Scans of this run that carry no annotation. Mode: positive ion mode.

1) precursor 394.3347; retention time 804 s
Tall (> 30 %): 394.335
Medium (10–30 %): 134.092
Short (≤ 10 %): 323.247 / 322.242 / 324.253 / 174.985 / 199.016 / 133.083 / 199.080 / 135.095 / 150.018 / 251.098 / 115.962 / 187.007 / 158.993 / 280.808 / 331.165 / 346.746 / 109.096 / 116.971 / 128.985 / 170.963

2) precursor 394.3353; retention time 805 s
Tall (> 30 %): 394.335
Medium (10–30 %): 134.092
Short (≤ 10 %): 322.242 / 323.250 / 135.097 / 324.253

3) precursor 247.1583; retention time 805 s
Tall (> 30 %): 124.084
Medium (10–30 %): 148.084 / 189.110 / 108.060 / 165.111 / 190.093 / 160.073
Short (≤ 10 %): 156.977 / 125.088 / 206.131 / 206.962 / 188.083 / 113.093 / 158.070 / 207.116 / 169.027 / 176.118 / 126.085 / 149.084 / 191.071 / 147.956 / 124.967

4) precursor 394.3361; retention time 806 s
Tall (> 30 %): 394.336
Medium (10–30 %): 134.093
Short (≤ 10 %): 323.250 / 322.245 / 135.095 / 324.255

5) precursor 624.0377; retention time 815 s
Tall (> 30 %): 622.033
Medium (10–30 %): 540.010
Short (≤ 10 %): 477.992 / 393.973 / 558.020 / 475.996 / 455.990 / 413.979 / 415.976 / 289.943 / 331.957 / 541.011 / 351.961

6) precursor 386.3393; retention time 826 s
Tall (> 30 %): 386.338
Short (≤ 10 %): 120.055 / 93.071 / 178.072 / 126.084 / 384.321 / 116.985 / 295.297 / 338.332 / 370.305 / 237.169 / 296.901 / 111.080 / 268.254 / 339.171 / 173.010 / 296.331 / 357.305 / 167.008 / 342.106 / 287.139 / 223.169

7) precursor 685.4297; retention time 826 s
Tall (> 30 %): 685.430
Medium (10–30 %): 683.421 / 683.459 / 681.513 / 668.880 / 514.320 / 441.317 / 221.933 / 268.108 / 445.318 / 255.237 / 337.168 / 357.200 / 215.165 / 231.096 / 277.146 / 463.375 / 576.367 / 639.546 / 158.096 / 174.163
Short (≤ 10 %): 225.883

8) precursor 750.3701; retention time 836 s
Tall (> 30 %): 709.345 / 710.350 / 711.345
Medium (10–30 %): 712.348
Short (≤ 10 %): 693.321 / 694.321 / 713.348 / 709.448 / 693.401 / 706.745 / 707.179

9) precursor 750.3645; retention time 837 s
Tall (> 30 %): 709.340 / 711.341 / 710.344
Medium (10–30 %): 712.343
Short (≤ 10 %): 693.318 / 695.317 / 694.315 / 710.798

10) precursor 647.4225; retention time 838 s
Tall (> 30 %): 647.422
Medium (10–30 %): 347.158 / 441.267 / 291.098
Short (≤ 10 %): 189.150 / 235.038 / 385.206 / 479.235 / 645.444 / 592.369 / 275.144 / 119.076 / 442.274 / 422.999 / 209.924 / 347.199 / 403.219 / 161.121 / 373.218 / 591.406 / 473.223 / 306.825

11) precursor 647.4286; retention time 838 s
Tall (> 30 %): 647.430
Medium (10–30 %): 441.270 / 347.163 / 291.101 / 147.110 / 385.216
Short (≤ 10 %): 403.218 / 645.462 / 442.276 / 329.153 / 292.100 / 235.047 / 348.153 / 351.141 / 367.128 / 367.157 / 423.178 / 591.374 / 346.171 / 511.118 / 107.080 / 190.157

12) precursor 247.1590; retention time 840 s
Tall (> 30 %): 124.084 / 148.083
Medium (10–30 %): 165.109 / 107.060 / 104.064 / 70.007 / 163.132 / 202.115 / 147.093 / 147.062 / 173.103 / 150.090
Short (≤ 10 %): 190.102 / 97.098 / 206.139 / 125.086 / 188.107 / 214.871 / 109.096 / 174.082 / 149.082 / 164.083

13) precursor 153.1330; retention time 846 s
Tall (> 30 %): 153.134
Medium (10–30 %): 111.085 / 137.088
Short (≤ 10 %): 136.085 / 125.102 / 96.074

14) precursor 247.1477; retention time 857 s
Tall (> 30 %): 124.077 / 125.080 / 148.077
Medium (10–30 %): 166.100 / 189.097 / 134.968
Short (≤ 10 %): 205.123 / 149.079 / 234.195 / 173.071 / 230.136 / 107.055 / 175.082 / 206.111 / 145.953 / 169.926 / 121.085 / 95.005 / 159.982 / 60.958 / 208.992 / 165.065

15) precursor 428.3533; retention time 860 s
Tall (> 30 %): 428.352
Short (≤ 10 %): 261.050 / 412.321 / 163.002 / 386.213 / 385.382 / 97.034 / 294.922 / 249.060 / 352.913 / 109.094 / 161.119 / 269.087 / 364.201 / 275.097 / 198.983 / 310.250 / 269.997 / 316.982 / 245.176 / 413.338 / 233.064

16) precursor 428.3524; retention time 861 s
Tall (> 30 %): 428.352
Medium (10–30 %): 158.948
Short (≤ 10 %): 277.082 / 426.304 / 294.922 / 226.792 / 308.106 / 249.983 / 264.189 / 149.011 / 426.243 / 121.094 / 185.011 / 311.271 / 371.164 / 186.959 / 283.233 / 315.158 / 425.767 / 223.122 / 226.035 / 151.019

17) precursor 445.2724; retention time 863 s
Tall (> 30 %): 445.271 / 277.088
Medium (10–30 %): 443.375 / 278.095 / 443.264 / 442.375 / 148.006 / 443.311 / 341.321 / 366.117 / 275.148 / 443.002 / 284.789 / 383.299 / 311.087 / 229.020 / 284.175
Short (≤ 10 %): 396.170 / 345.155 / 407.156 / 443.215 / 279.081

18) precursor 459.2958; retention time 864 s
Tall (> 30 %): 459.294 / 293.085
Medium (10–30 %): 457.281 / 456.390 / 457.315 / 277.093 / 277.023 / 158.951 / 205.097 / 293.131 / 347.148 / 184.873 / 414.218 / 174.126 / 153.113 / 178.978 / 315.160 / 91.048 / 159.991 / 312.182 / 316.177 / 377.102

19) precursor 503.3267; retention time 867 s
Tall (> 30 %): 503.325 / 337.110
Medium (10–30 %): 501.348 / 501.313 / 330.794 / 149.122
Short (≤ 10 %): 338.113 / 301.193 / 382.094 / 391.665 / 419.970 / 148.104 / 229.058 / 254.238 / 370.007 / 334.139 / 415.242 / 239.142 / 106.854 / 145.091 / 171.057 / 343.366

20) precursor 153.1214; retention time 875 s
Tall (> 30 %): 153.122
Medium (10–30 %): 125.102 / 112.088 / 111.076
Short (≤ 10 %): 98.075 / 96.066 / 137.092 / 123.080 / 126.095 / 113.091 / 135.964

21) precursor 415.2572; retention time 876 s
Tall (> 30 %): 415.258
Medium (10–30 %): 413.274 / 249.049 / 116.038 / 413.237 / 326.155
Short (≤ 10 %): 241.950 / 203.169 / 190.875 / 241.165 / 281.139 / 173.097 / 301.111 / 347.170 / 229.942 / 244.896 / 260.064 / 172.096 / 215.111 / 261.052 / 326.055 / 371.192

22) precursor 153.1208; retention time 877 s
Tall (> 30 %): 153.121
Medium (10–30 %): 125.091 / 125.105 / 96.070
Short (≤ 10 %): 111.082 / 133.052 / 138.101 / 109.066 / 135.017 / 124.081 / 143.031 / 137.076

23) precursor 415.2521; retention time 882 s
Tall (> 30 %): 415.253 / 116.038
Medium (10–30 %): 413.271 / 233.061 / 345.154 / 345.191 / 249.041 / 242.940 / 231.945 / 413.693 / 377.151
Short (≤ 10 %): 310.267 / 321.120 / 400.018 / 404.863 / 98.852 / 177.024 / 172.094 / 174.069 / 282.092 / 157.067 / 371.168

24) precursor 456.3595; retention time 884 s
Tall (> 30 %): 456.361
Medium (10–30 %): 255.025
Short (≤ 10 %): 343.179 / 322.205 / 116.035 / 197.044 / 305.060 / 176.962 / 243.149 / 293.075 / 172.088 / 385.212 / 182.923 / 385.185 / 412.293 / 285.153 / 411.208 / 128.132 / 227.096 / 272.975 / 408.295 / 291.051

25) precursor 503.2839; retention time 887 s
Tall (> 30 %): 503.280 / 337.077
Medium (10–30 %): 501.297 / 337.122 / 143.029 / 501.266 / 379.034
Short (≤ 10 %): 117.981 / 319.083 / 443.196 / 463.393 / 351.047 / 431.206 / 301.106 / 403.932 / 477.168 / 95.071 / 335.079 / 417.153 / 465.269 / 340.191 / 260.029

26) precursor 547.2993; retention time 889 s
Tall (> 30 %): 547.301 / 381.098
Medium (10–30 %): 545.330 / 545.285 / 545.398 / 397.251 / 337.088 / 377.837 / 545.452 / 275.072 / 329.054
Short (≤ 10 %): 307.184 / 335.204 / 366.126 / 413.251 / 445.297 / 544.468 / 335.270 / 188.986 / 321.084 / 323.149 / 488.298

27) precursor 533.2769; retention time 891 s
Tall (> 30 %): 533.276 / 365.108
Medium (10–30 %): 531.300 / 158.939 / 366.107 / 531.383 / 361.136 / 239.121 / 444.854 / 52.965 / 409.117 / 158.017 / 262.770 / 531.768 / 319.095 / 362.092 / 170.035 / 395.017 / 184.858 / 137.076 / 365.170 / 218.851

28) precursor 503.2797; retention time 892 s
Tall (> 30 %): 503.280 / 337.079
Medium (10–30 %): 321.085 / 501.298 / 250.140 / 438.229 / 190.094 / 233.046 / 395.293 / 322.086 / 156.054
Short (≤ 10 %): 268.031 / 93.056 / 308.184 / 335.062 / 424.401 / 429.226 / 252.137 / 255.014 / 365.097 / 394.280 / 146.889

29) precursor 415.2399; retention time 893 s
Tall (> 30 %): 415.240 / 249.042
Medium (10–30 %): 410.925 / 327.177 / 116.040 / 231.930 / 413.258 / 232.951 / 182.100 / 228.077 / 369.120 / 411.179 / 164.064 / 299.151 / 371.223 / 191.092 / 283.987 / 261.044
Short (≤ 10 %): 279.264 / 288.162 / 320.274 / 311.236

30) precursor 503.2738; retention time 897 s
Tall (> 30 %): 503.275 / 337.076
Medium (10–30 %): 501.267 / 321.086
Short (≤ 10 %): 217.049 / 500.295 / 233.031 / 184.872 / 403.239 / 228.037 / 234.073 / 435.138 / 425.883 / 155.987 / 95.070 / 158.933 / 203.031 / 231.042 / 257.101 / 175.100 / 447.135 / 162.027

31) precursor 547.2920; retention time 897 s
Tall (> 30 %): 547.296
Medium (10–30 %): 381.094 / 545.393 / 379.079 / 382.112 / 545.264 / 530.395 / 514.251 / 236.864 / 293.104 / 296.935 / 283.035 / 489.360 / 213.195 / 365.106 / 545.447 / 165.141
Short (≤ 10 %): 343.166 / 185.113 / 345.186 / 211.076 / 499.156

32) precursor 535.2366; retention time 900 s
Tall (> 30 %): 533.271 / 535.236 / 365.104
Medium (10–30 %): 533.400 / 111.023 / 532.377 / 529.010 / 365.143 / 263.006 / 121.084 / 470.900 / 158.940 / 238.109 / 282.234 / 160.991 / 147.093 / 185.036 / 487.586 / 140.019
Short (≤ 10 %): 127.039 / 329.185 / 200.914

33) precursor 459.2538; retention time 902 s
Tall (> 30 %): 459.253 / 293.056
Medium (10–30 %): 457.240 / 184.858 / 176.034 / 123.098 / 457.288 / 341.123 / 260.267 / 457.206 / 325.987 / 170.024 / 271.078 / 343.169 / 417.152 / 444.325 / 116.037 / 294.895 / 215.015 / 277.059 / 404.283 / 278.063

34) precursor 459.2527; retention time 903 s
Tall (> 30 %): 459.252
Medium (10–30 %): 293.058 / 294.052 / 255.016 / 158.938 / 457.279 / 292.053 / 457.237 / 155.015 / 343.172 / 303.255 / 292.209 / 324.969 / 277.065
Short (≤ 10 %): 323.173 / 421.129 / 457.337 / 295.962 / 197.099 / 231.927 / 255.903 / 315.099

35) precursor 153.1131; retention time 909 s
Tall (> 30 %): 153.113 / 125.086
Medium (10–30 %): 96.066 / 98.068 / 59.008
Short (≤ 10 %): 138.093 / 137.090 / 111.089 / 97.064 / 111.070 / 128.039 / 151.097

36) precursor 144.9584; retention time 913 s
Tall (> 30 %): 121.945 / 123.943 / 103.938 / 105.936 / 131.940
Medium (10–30 %): 133.936 / 132.946
Short (≤ 10 %): 123.842 / 115.039 / 122.950 / 121.914 / 133.899

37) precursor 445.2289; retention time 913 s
Tall (> 30 %): 277.062
Medium (10–30 %): 443.259 / 443.218 / 277.021 / 175.051 / 175.978 / 355.143 / 135.067 / 185.049 / 158.934 / 313.969 / 316.163 / 149.115 / 199.039 / 293.064 / 306.892 / 345.129 / 366.217 / 442.239 / 157.968 / 176.044 / 255.022

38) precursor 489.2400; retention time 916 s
Tall (> 30 %): 489.246 / 321.073
Medium (10–30 %): 487.264 / 322.080 / 487.313 / 356.784 / 323.091 / 161.983 / 448.900
Short (≤ 10 %): 304.202 / 150.968 / 353.189 / 184.857 / 485.592 / 379.805 / 193.050 / 277.101 / 333.996 / 232.095 / 319.067 / 354.921 / 306.188

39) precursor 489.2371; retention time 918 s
Tall (> 30 %): 321.075 / 322.074 / 487.274 / 487.232 / 217.043
Medium (10–30 %): 216.884 / 327.158 / 226.911 / 167.890 / 336.052 / 260.828 / 484.455 / 486.368 / 213.923 / 356.128 / 359.878 / 336.723 / 237.134 / 320.023 / 323.108 / 255.009 / 445.282

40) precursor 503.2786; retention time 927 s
Tall (> 30 %): 503.280 / 337.077
Medium (10–30 %): 501.264 / 65.979 / 501.309 / 501.227 / 255.019 / 321.086 / 305.806 / 132.969 / 399.139 / 457.212 / 376.263 / 420.165 / 342.143
Short (≤ 10 %): 146.954 / 267.131 / 133.084 / 178.084 / 336.085 / 399.378 / 233.039

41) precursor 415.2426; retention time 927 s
Tall (> 30 %): 415.241
Medium (10–30 %): 172.092 / 413.263 / 325.160 / 249.037 / 176.040 / 413.226 / 325.132 / 329.191 / 102.916 / 353.388 / 298.238 / 233.051 / 279.146 / 323.149 / 326.269 / 327.176 / 372.183 / 299.162 / 332.270
Short (≤ 10 %): 165.957 / 111.048

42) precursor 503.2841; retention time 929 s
Tall (> 30 %): 503.287
Medium (10–30 %): 337.088 / 501.234 / 501.309 / 158.945 / 218.998 / 231.148 / 232.081 / 458.989 / 321.092 / 267.092 / 203.003 / 233.047 / 146.985 / 175.010 / 123.098 / 437.200 / 403.141 / 500.396 / 194.990 / 249.083 / 335.069

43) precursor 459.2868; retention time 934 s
Tall (> 30 %): 459.284
Medium (10–30 %): 293.076 / 313.189 / 176.963 / 457.271 / 277.081 / 158.952 / 457.314 / 346.239
Short (≤ 10 %): 188.087 / 255.034 / 291.080 / 184.964 / 217.081 / 101.063 / 176.070 / 400.300 / 293.191 / 373.192 / 439.346 / 456.411 / 206.260

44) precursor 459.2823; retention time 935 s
Tall (> 30 %): 459.279
Medium (10–30 %): 457.295 / 457.240 / 277.076 / 325.282 / 293.081 / 327.199 / 305.076 / 116.040 / 173.821
Short (≤ 10 %): 254.978 / 245.116 / 255.028 / 456.285 / 456.344 / 190.885 / 228.924 / 345.124 / 374.204 / 447.122 / 323.128 / 199.032

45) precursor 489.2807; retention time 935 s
Tall (> 30 %): 321.103 / 489.282
Medium (10–30 %): 487.308 / 322.105 / 327.196 / 351.220 / 487.238 / 486.449 / 352.026 / 121.898 / 372.330 / 255.022 / 487.288 / 122.082 / 323.189 / 422.297 / 158.947 / 139.036 / 294.910 / 304.777
Short (≤ 10 %): 301.776 / 352.228

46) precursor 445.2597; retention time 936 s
Tall (> 30 %): 445.266 / 277.081 / 443.281
Medium (10–30 %): 171.950 / 442.937 / 255.114 / 331.275 / 142.997 / 277.037 / 278.084 / 222.961 / 162.979 / 403.277 / 161.134 / 164.888 / 289.058 / 343.190 / 156.061 / 194.097 / 291.055 / 213.094 / 288.953

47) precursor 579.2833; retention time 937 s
Tall (> 30 %): 579.290 / 409.140
Medium (10–30 %): 577.314 / 509.236 / 576.770 / 546.680
Short (≤ 10 %): 269.160 / 496.772 / 374.271 / 577.200 / 363.055 / 255.022 / 393.134 / 308.867 / 392.803 / 577.420 / 430.813 / 483.449 / 576.522 / 228.070 / 245.012 / 177.006

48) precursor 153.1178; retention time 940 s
Tall (> 30 %): 153.118
Medium (10–30 %): 125.091
Short (≤ 10 %): 111.846 / 122.045 / 112.052 / 124.096 / 98.958 / 122.069 / 110.054 / 96.067 / 98.074

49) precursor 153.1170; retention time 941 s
Tall (> 30 %): 153.117
Medium (10–30 %): 96.066 / 151.111 / 97.076
Short (≤ 10 %): 122.915 / 125.089 / 111.075 / 97.062 / 98.070 / 123.072 / 139.099 / 124.895 / 126.094 / 151.093 / 87.918

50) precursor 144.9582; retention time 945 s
Tall (> 30 %): 121.947 / 131.940 / 123.943 / 103.940
Medium (10–30 %): 105.937 / 133.938
Short (≤ 10 %): 131.960 / 129.964 / 116.950 / 122.946 / 109.109 / 120.004

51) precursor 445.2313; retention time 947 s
Tall (> 30 %): 277.062 / 445.235
Medium (10–30 %): 443.266 / 443.222 / 278.066 / 248.049 / 359.106 / 158.911
Short (≤ 10 %): 362.197 / 165.943 / 172.087 / 279.071 / 399.187 / 281.073 / 126.953 / 137.040 / 357.199 / 190.996 / 156.048 / 226.998 / 345.187 / 176.874

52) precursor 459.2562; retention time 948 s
Tall (> 30 %): 459.258
Medium (10–30 %): 457.260 / 457.245 / 293.053 / 158.941 / 189.017
Short (≤ 10 %): 255.018 / 429.221 / 116.032 / 305.122 / 454.249 / 294.058 / 321.085 / 374.730 / 456.360 / 189.999 / 261.004 / 184.951 / 174.042 / 312.277 / 327.174 / 91.038

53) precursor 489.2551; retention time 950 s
Tall (> 30 %): 321.086
Medium (10–30 %): 487.262 / 322.084 / 327.180 / 141.031 / 93.058 / 285.115 / 197.093 / 275.083 / 447.274 / 321.016 / 419.245 / 335.066 / 245.095 / 255.014 / 109.058 / 305.052 / 379.318 / 486.310 / 193.018 / 324.122 / 337.082

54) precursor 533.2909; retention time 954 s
Tall (> 30 %): 533.293
Medium (10–30 %): 531.320 / 365.112 / 531.264 / 366.126 / 429.219 / 269.103 / 367.103
Short (≤ 10 %): 367.073 / 426.735 / 343.181 / 226.996 / 363.099 / 369.413 / 199.037 / 422.746 / 465.724 / 530.301 / 229.037 / 432.102 / 325.161 / 467.368

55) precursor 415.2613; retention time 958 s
Tall (> 30 %): 415.261
Medium (10–30 %): 413.245 / 249.054 / 116.043 / 413.281 / 172.099 / 380.730
Short (≤ 10 %): 349.990 / 288.005 / 333.116 / 208.058 / 299.124 / 177.994 / 299.175 / 233.065 / 327.207 / 272.061 / 254.956 / 310.253 / 325.175 / 400.258 / 347.162

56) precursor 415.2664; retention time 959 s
Tall (> 30 %): 415.266
Medium (10–30 %): 249.055 / 116.041 / 413.283 / 371.143
Short (≤ 10 %): 277.088 / 174.020 / 277.150 / 172.101 / 207.860 / 319.043 / 314.173 / 295.245 / 235.942 / 367.110 / 173.103 / 255.102 / 229.967 / 376.180 / 239.945 / 299.089 / 361.170

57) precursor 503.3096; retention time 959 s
Tall (> 30 %): 503.312 / 337.099
Medium (10–30 %): 501.330 / 429.336 / 233.053 / 501.283 / 337.144 / 447.220
Short (≤ 10 %): 158.954 / 162.984 / 365.119 / 369.154 / 471.742 / 444.769 / 195.106 / 321.063 / 365.148 / 162.037 / 315.185 / 339.194 / 281.035 / 345.158

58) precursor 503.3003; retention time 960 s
Tall (> 30 %): 503.300 / 337.091
Medium (10–30 %): 501.329 / 321.095 / 315.153 / 377.141
Short (≤ 10 %): 162.058 / 245.077 / 256.025 / 293.132 / 500.353 / 220.069 / 393.019 / 365.224 / 233.046 / 338.100 / 149.111 / 325.054 / 164.139 / 332.138 / 402.293 / 186.067

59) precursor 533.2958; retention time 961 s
Tall (> 30 %): 533.293 / 531.329 / 365.124
Medium (10–30 %): 158.948 / 367.113 / 431.200 / 530.792 / 465.524 / 155.063 / 377.025 / 150.981 / 426.751 / 364.848 / 530.412 / 176.952 / 336.287 / 155.021 / 226.927 / 226.993 / 522.426
Short (≤ 10 %): 349.095 / 217.989

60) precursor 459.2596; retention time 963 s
Tall (> 30 %): 459.262
Medium (10–30 %): 457.282 / 293.056 / 456.387 / 343.178 / 457.248 / 158.942 / 277.070 / 327.180 / 284.984 / 321.055 / 238.856
Short (≤ 10 %): 305.065 / 366.339 / 155.077 / 258.990 / 265.104 / 321.201 / 293.097 / 373.172 / 226.921 / 172.104

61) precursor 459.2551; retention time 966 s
Tall (> 30 %): 459.258 / 293.059
Medium (10–30 %): 457.265 / 158.938 / 255.020 / 278.067 / 415.887 / 277.066 / 184.949 / 198.958 / 243.090 / 228.963 / 321.091 / 413.166 / 190.131 / 307.091
Short (≤ 10 %): 268.130 / 327.175 / 291.033 / 321.188 / 343.178 / 280.324

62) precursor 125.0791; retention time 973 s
Tall (> 30 %): 123.087 / 107.059 / 109.075 / 98.071 / 80.056 / 106.060 / 95.059 / 110.079
Medium (10–30 %): 122.083

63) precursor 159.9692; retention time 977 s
Tall (> 30 %): 97.969 / 118.943
Medium (10–30 %): 100.931 / 113.961 / 128.936 / 99.941 / 126.964 / 159.969
Short (≤ 10 %): 116.970 / 141.066 / 141.967 / 118.970 / 117.944 / 146.977 / 126.943 / 112.961 / 117.978 / 114.971 / 131.971 / 146.087 / 96.970 / 98.963

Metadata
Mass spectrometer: maXis
Run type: blank
Method: aqueous extract, maXis
Study: Human dataset
